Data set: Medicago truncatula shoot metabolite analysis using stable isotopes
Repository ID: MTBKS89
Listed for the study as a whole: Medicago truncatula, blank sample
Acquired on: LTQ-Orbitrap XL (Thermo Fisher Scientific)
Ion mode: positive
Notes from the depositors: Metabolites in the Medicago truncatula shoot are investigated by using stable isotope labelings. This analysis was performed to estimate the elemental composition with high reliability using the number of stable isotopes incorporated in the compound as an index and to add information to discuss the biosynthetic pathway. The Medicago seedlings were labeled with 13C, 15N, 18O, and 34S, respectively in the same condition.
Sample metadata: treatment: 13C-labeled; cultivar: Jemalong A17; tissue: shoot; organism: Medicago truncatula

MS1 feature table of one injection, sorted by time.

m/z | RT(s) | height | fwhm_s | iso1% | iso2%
386.185 | 1192 | 2.1e5 | 9 | - | -
416.286 | 1192 | 1.8e5 | 9 | - | -
390.199 | 1192 | 1.3e5 | 9 | - | -
307.177 | 1195 | 5.9e5 | 9 | 30 | 5
308.144 | 1199 | 3.0e5 | 9 | - | -
313.161 | 1199 | 3.0e5 | 9 | - | -
314.164 | 1199 | 2.9e5 | 9 | - | -
312.157 | 1199 | 2.4e5 | 11 | - | -
307.141 | 1199 | 2.2e5 | 9 | - | -
311.154 | 1199 | 2.0e5 | 9 | - | -
310.151 | 1199 | 1.6e5 | 9 | - | -
330.187 | 1199 | 1.5e5 | 9 | - | -
527.218 | 1199 | 1.5e5 | 9 | 53 | -
335.143 | 1199 | 1.4e5 | 9 | - | -
330.126 | 1199 | 1.3e5 | 9 | - | -
329.184 | 1199 | 1.2e5 | 9 | - | -
331.191 | 1199 | 1.2e5 | 9 | - | -
306.137 | 1199 | 1.2e5 | 9 | - | -
336.146 | 1199 | 1.2e5 | 11 | - | -
227.128 | 1201 | 6.5e5 | 11 | - | -
412.228 | 1201 | 5.2e5 | 9 | - | -
411.225 | 1201 | 4.5e5 | 9 | - | -
406.208 | 1201 | 3.6e5 | 11 | - | -
410.221 | 1201 | 1.8e5 | 9 | - | -
417.183 | 1201 | 1.7e5 | 9 | - | -
416.180 | 1201 | 1.4e5 | 9 | - | -
345.169 | 1201 | 1.3e5 | 9 | - | -
411.163 | 1201 | 1.2e5 | 11 | 16 | -
389.203 | 1204 | 2.0e5 | 11 | - | -
388.200 | 1204 | 1.6e5 | 11 | - | -
391.210 | 1206 | 2.0e5 | 9 | - | -
390.207 | 1206 | 2.0e5 | 11 | - | -
392.214 | 1206 | 1.9e5 | 9 | - | -
393.217 | 1206 | 1.2e5 | 9 | - | -
450.237 | 1208 | 4.7e5 | 15 | - | -
449.234 | 1208 | 4.1e5 | 15 | - | -
452.244 | 1208 | 3.8e5 | 15 | - | -
448.230 | 1208 | 2.3e5 | 15 | - | -
400.218 | 1208 | 2.3e5 | 9 | - | -
451.260 | 1208 | 1.7e5 | 9 | - | -
